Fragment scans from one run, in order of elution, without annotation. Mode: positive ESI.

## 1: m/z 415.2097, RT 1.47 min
84.042 (15), 110.074 (26), 120.079 (6), 126.055 (24), 137.045 (8), 138.055 (27), 144.066 (9), 166.089 (23), 168.066 (15), 186.078 (12)
187.109 (29), 204.088 (100), 213.062 (6), 215.140 (15), 217.124 (10), 229.903 (8), 240.132 (20), 244.089 (7), 245.114 (8), 250.129 (93)
251.133 (7), 263.057 (10), 282.142 (6), 300.128 (8), 381.178 (7), 392.053 (7), 401.161 (9), 413.201 (32)

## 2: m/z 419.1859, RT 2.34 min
84.080 (4), 86.095 (5), 116.071 (3), 120.081 (3), 132.102 (2), 146.098 (3), 173.132 (3), 187.073 (3), 192.141 (3), 210.147 (3)
215.137 (3), 231.099 (2), 231.173 (3), 258.186 (7), 275.212 (9), 276.198 (23), 286.141 (4), 302.148 (3), 303.207 (3), 321.216 (17)
322.222 (3), 335.197 (2), 339.229 (100), 340.233 (14), 383.167 (5), 401.168 (3), 417.228 (7), 419.187 (5)

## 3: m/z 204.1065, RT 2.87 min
81.068 (8), 84.081 (8), 86.092 (6), 100.111 (6), 115.057 (13), 120.080 (12), 122.029 (11), 128.074 (7), 129.085 (6), 129.100 (9)
130.087 (7), 144.040 (8), 145.101 (6), 147.073 (7), 158.100 (15), 158.142 (8), 159.134 (8), 160.077 (6), 165.066 (8), 168.100 (6)
177.140 (8), 186.047 (9), 187.078 (10), 187.143 (13), 188.070 (6), 189.087 (10), 193.068 (8), 204.108 (100)

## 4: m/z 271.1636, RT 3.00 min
81.068 (14), 83.047 (16), 84.079 (27), 111.075 (15), 114.063 (15), 122.098 (13), 125.025 (16), 133.101 (22), 137.095 (15), 157.081 (16)
171.035 (19), 175.087 (16), 189.131 (13), 193.128 (16), 193.148 (14), 194.152 (14), 200.106 (13), 207.098 (23), 210.146 (17), 213.117 (20)
227.126 (28), 234.135 (15), 234.162 (14), 237.145 (15), 250.021 (14), 253.158 (42), 263.085 (18), 271.165 (100)

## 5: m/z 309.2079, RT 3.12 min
79.052 (22), 107.085 (22), 110.072 (22), 119.081 (44), 124.076 (45), 126.093 (22), 135.118 (40), 136.073 (22), 147.113 (26), 152.151 (26)
153.107 (26), 161.096 (20), 164.073 (25), 177.129 (28), 182.087 (29), 195.136 (48), 213.169 (26), 247.242 (27), 261.105 (27), 265.255 (55)
273.185 (45), 275.197 (22), 290.188 (20), 291.194 (52), 293.153 (21), 307.172 (21), 307.191 (24), 309.209 (100)

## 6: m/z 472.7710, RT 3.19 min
84.043 (9), 86.096 (14), 116.072 (3), 120.084 (3), 130.051 (100), 132.103 (3), 143.117 (4), 213.125 (3), 215.138 (7), 228.106 (2)
229.156 (5), 232.147 (3), 242.151 (6), 243.136 (4), 245.126 (2), 259.175 (3), 276.136 (3), 329.215 (3), 370.210 (7), 375.177 (3)
428.262 (11), 437.253 (3), 454.303 (3), 470.283 (4), 471.179 (3), 471.233 (5), 471.262 (6), 472.773 (30)

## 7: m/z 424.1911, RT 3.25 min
86.095 (6), 116.070 (4), 120.080 (3), 124.077 (2), 168.142 (5), 169.144 (2), 180.103 (59), 181.105 (9), 196.132 (6), 213.126 (3)
279.182 (3), 291.202 (4), 301.157 (6), 303.171 (100), 304.174 (15), 305.185 (2), 307.184 (4), 309.178 (2), 309.203 (2), 310.179 (6)
325.205 (8), 326.209 (4), 408.214 (4), 421.750 (5), 422.179 (5), 422.214 (3), 422.250 (9), 422.288 (3)

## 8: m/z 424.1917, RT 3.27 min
86.095 (3), 116.070 (3), 120.081 (5), 124.077 (4), 168.140 (2), 180.103 (66), 181.107 (8), 184.095 (2), 196.134 (4), 201.124 (3)
212.071 (3), 225.095 (2), 303.171 (100), 304.176 (14), 307.149 (2), 307.191 (4), 310.177 (4), 325.199 (9), 326.200 (4), 389.174 (3)
389.273 (2), 404.266 (2), 406.266 (3), 408.214 (2), 421.755 (7), 422.245 (6), 422.287 (4), 424.189 (9)

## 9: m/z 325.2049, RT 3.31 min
82.073 (13), 86.095 (21), 107.090 (14), 123.083 (17), 131.087 (16), 132.100 (15), 135.084 (19), 137.100 (15), 177.161 (12), 185.095 (15)
200.132 (15), 201.130 (12), 202.102 (12), 227.080 (13), 228.123 (31), 244.169 (15), 253.086 (14), 262.183 (19), 271.167 (14), 277.179 (12)
278.218 (19), 289.179 (27), 291.189 (23), 294.185 (12), 306.206 (100), 307.209 (56), 309.209 (12), 323.195 (41)

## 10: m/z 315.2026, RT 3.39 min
81.032 (16), 84.080 (18), 119.084 (20), 126.039 (16), 126.093 (21), 129.101 (24), 142.074 (18), 168.139 (35), 170.108 (15), 172.138 (17)
195.152 (22), 208.118 (18), 209.135 (20), 211.148 (17), 229.151 (20), 234.147 (17), 235.153 (16), 236.162 (18), 237.162 (38), 255.167 (56)
261.130 (20), 263.167 (23), 278.147 (25), 279.155 (20), 299.195 (20), 300.199 (18), 309.851 (17), 313.181 (100)

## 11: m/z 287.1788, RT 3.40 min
99.055 (7), 107.906 (8), 139.123 (21), 147.076 (10), 152.060 (7), 165.050 (8), 184.133 (12), 185.101 (9), 197.080 (7), 199.133 (6)
207.871 (13), 208.129 (11), 210.134 (7), 211.126 (9), 214.153 (13), 223.134 (6), 224.135 (9), 226.182 (8), 248.170 (7), 252.139 (7)
253.149 (10), 253.185 (7), 256.064 (8), 268.162 (7), 269.182 (18), 275.133 (10), 276.085 (7), 287.177 (100)

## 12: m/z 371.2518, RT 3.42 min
131.086 (4), 133.100 (8), 140.106 (4), 143.085 (4), 149.132 (6), 154.124 (6), 155.085 (4), 163.116 (8), 177.134 (9), 194.163 (7)
198.149 (11), 201.128 (6), 212.167 (4), 213.160 (5), 226.110 (7), 229.157 (5), 242.115 (5), 273.199 (5), 310.238 (5), 317.222 (7)
333.209 (5), 335.216 (5), 336.220 (4), 342.063 (4), 355.165 (5), 369.231 (24), 369.267 (9), 371.256 (100)

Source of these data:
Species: Mus musculus
MS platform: maXis
Study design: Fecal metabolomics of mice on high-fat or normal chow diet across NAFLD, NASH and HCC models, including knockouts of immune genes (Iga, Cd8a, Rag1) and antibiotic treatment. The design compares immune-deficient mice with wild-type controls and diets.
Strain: C57Bl/6
Material: feces
Antibiotics: none
Extract: ethanol-water (9:1)
Time: 6 months
Health: NASH, obesity, CD8KO
Genotype: Cd8a knockout
Method: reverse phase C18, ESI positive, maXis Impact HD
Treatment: high-fat diet
Title: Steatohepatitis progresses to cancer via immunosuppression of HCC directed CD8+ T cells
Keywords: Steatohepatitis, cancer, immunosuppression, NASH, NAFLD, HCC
